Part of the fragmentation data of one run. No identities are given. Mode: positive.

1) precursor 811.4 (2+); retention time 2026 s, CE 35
strong (>30%): 680.4 736.8 737.5
medium (5-30%): 666.5 722.9 728.1 788.5 793.4 794.3 1066.5 1164.7 1165.6 1166.5 1222.5

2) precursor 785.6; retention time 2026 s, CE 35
strong (>30%): 455.5 503.2 505.4 520.5 522.3 553.2 570.8 687.7
medium (5-30%): 504.5 557.4 601.6 626.9 764.9 768.6

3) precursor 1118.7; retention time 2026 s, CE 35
strong (>30%): 458.3 816.8 956.6 977.7 1082.3 1100.3
medium (5-30%): 487.2 610.5 1001.1

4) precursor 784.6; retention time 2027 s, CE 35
strong (>30%): 502.3 504.4 520.3 522.1 574.5 709.8
medium (5-30%): 443.4 501.4 601.4 612.7 641.6 671.3 732.6 766.6

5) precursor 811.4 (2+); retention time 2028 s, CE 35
strong (>30%): 680.5 736.8 737.5
medium (5-30%): 666.2 679.9 722.8 728.1 788.3 789.1 793.6 1066.6 1164.6 1165.6 1222.5

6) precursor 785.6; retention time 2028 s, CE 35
strong (>30%): 388.5 399.0 502.5 504.6 505.4 521.4 522.3 548.3 553.4 629.3 635.4 644.8 697.5 766.7

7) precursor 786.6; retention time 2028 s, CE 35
strong (>30%): 554.7 601.6 665.9 768.5
medium (5-30%): 294.5 491.3 502.0 503.5 506.4 520.4 524.5 606.2 727.5 740.2

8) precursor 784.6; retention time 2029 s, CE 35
strong (>30%): 502.3 504.3 520.4
medium (5-30%): 337.5 415.6 522.6 599.2 601.5 602.4 643.4 662.7 741.4 753.3 766.3

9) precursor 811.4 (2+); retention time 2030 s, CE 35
strong (>30%): 680.5 736.8
medium (5-30%): 666.2 666.9 679.8 722.7 728.1 737.5 788.3 789.0 793.6 1066.4 1165.5 1222.6

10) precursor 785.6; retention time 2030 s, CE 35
strong (>30%): 502.4 503.5 504.6 505.3 520.5 521.3 522.6 553.6 554.3 602.5
medium (5-30%): 523.3 705.5 739.0 776.3

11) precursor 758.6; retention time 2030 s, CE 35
strong (>30%): 573.4 713.5
medium (5-30%): 265.2 267.4 280.8 287.4 298.9 328.1 478.4 502.5 520.3 731.2 733.0 740.4

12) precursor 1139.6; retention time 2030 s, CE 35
strong (>30%): 1081.5 1121.6
weak (<5%): 914.5 1010.6 1053.6 1082.5 1111.5

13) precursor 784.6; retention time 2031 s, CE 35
strong (>30%): 502.2 504.6 520.4 733.1
medium (5-30%): 279.2 522.5 571.2 599.2 601.5 603.3 671.4 684.2 734.2 747.8

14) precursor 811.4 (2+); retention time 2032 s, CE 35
strong (>30%): 680.3 737.0
medium (5-30%): 666.2 681.0 722.9 723.6 728.1 736.4 788.6 793.6 1066.5 1164.5 1165.5 1222.5

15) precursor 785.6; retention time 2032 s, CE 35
strong (>30%): 502.6 503.3 505.0 521.7 601.3 623.1 673.3 678.5 704.9 720.8
medium (5-30%): 520.3 609.2 613.2 702.4

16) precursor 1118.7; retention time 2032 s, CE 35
strong (>30%): 795.4 1100.2
medium (5-30%): 452.5 923.0 956.6 962.5 1090.9

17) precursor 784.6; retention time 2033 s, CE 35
strong (>30%): 502.4 504.1 520.4 522.4 643.5 646.1 766.6
medium (5-30%): 387.4 430.5 506.4 627.4 662.5 686.3 746.4

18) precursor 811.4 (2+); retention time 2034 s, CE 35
strong (>30%): 680.2 736.9
medium (5-30%): 666.4 681.0 722.7 788.3 793.7 1066.5 1164.6 1165.6 1166.5 1222.4
weak (<5%): 737.9 789.1

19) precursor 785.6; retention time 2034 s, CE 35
strong (>30%): 502.3 504.3 505.5 520.8 601.0 602.3 701.6 749.2
medium (5-30%): 332.5 490.5 509.4 644.4 735.0 767.6

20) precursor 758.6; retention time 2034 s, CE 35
strong (>30%): 478.5 496.5 502.4 573.5 740.4 742.3
medium (5-30%): 281.2 283.6 520.5 522.5 617.8 681.5 699.1 736.2

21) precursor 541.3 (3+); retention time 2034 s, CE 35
strong (>30%): 736.3 737.0
medium (5-30%): 491.4 497.9 509.7 525.7 680.1
weak (<5%): 482.1 582.6 626.3 808.3

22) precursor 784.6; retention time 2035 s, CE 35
strong (>30%): 502.4 504.2 520.5
medium (5-30%): 456.8 470.0 548.7 601.4 627.5 645.7 686.3 703.1 705.1 737.2 766.4

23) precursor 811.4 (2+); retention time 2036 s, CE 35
strong (>30%): 680.4 736.8 737.5
medium (5-30%): 666.2 666.9 722.8 728.1 788.5 793.6 1066.5 1164.5 1165.5 1166.4 1222.5

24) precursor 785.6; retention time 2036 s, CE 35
strong (>30%): 502.2 503.4 504.4 505.3 520.3 521.6 638.1 644.5 768.5
medium (5-30%): 339.5 522.8 601.5 717.8 739.3

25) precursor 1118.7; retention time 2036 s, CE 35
strong (>30%): 368.1 610.5 663.5 670.0 824.5 956.2 1093.7
medium (5-30%): 702.5

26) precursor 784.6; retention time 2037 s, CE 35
strong (>30%): 472.9 502.2 504.5 520.2 573.5 766.1 766.8
medium (5-30%): 374.4 387.4 505.7 522.3 599.5 741.6 776.6

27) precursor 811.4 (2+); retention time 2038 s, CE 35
strong (>30%): 680.3 736.8
medium (5-30%): 666.2 667.0 681.0 723.0 737.5 788.5 793.6 1066.4 1164.4 1165.5 1222.6
weak (<5%): 1065.5

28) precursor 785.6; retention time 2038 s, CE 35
strong (>30%): 502.5 503.8 520.4 521.4 553.4 644.7 753.3
medium (5-30%): 493.6 504.8 505.5 522.1 679.9 687.3 744.0

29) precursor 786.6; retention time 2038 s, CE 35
strong (>30%): 506.5 524.5 553.8 601.4 624.1 768.5
medium (5-30%): 321.6 502.5 520.2 521.5 546.9 645.5 725.0 742.9

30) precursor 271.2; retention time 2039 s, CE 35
strong (>30%): 253.0
medium (5-30%): 97.2 129.0 138.8 145.1 158.1 161.4 183.1 195.2 225.2 229.2 235.0 239.0 254.1

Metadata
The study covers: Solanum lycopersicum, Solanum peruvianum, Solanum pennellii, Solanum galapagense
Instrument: LTQ-FT (Thermo Fisher Scientific)
Run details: tissue: fruit; organism: Solanum lycopersicum; cultivar: Furikoma
Study: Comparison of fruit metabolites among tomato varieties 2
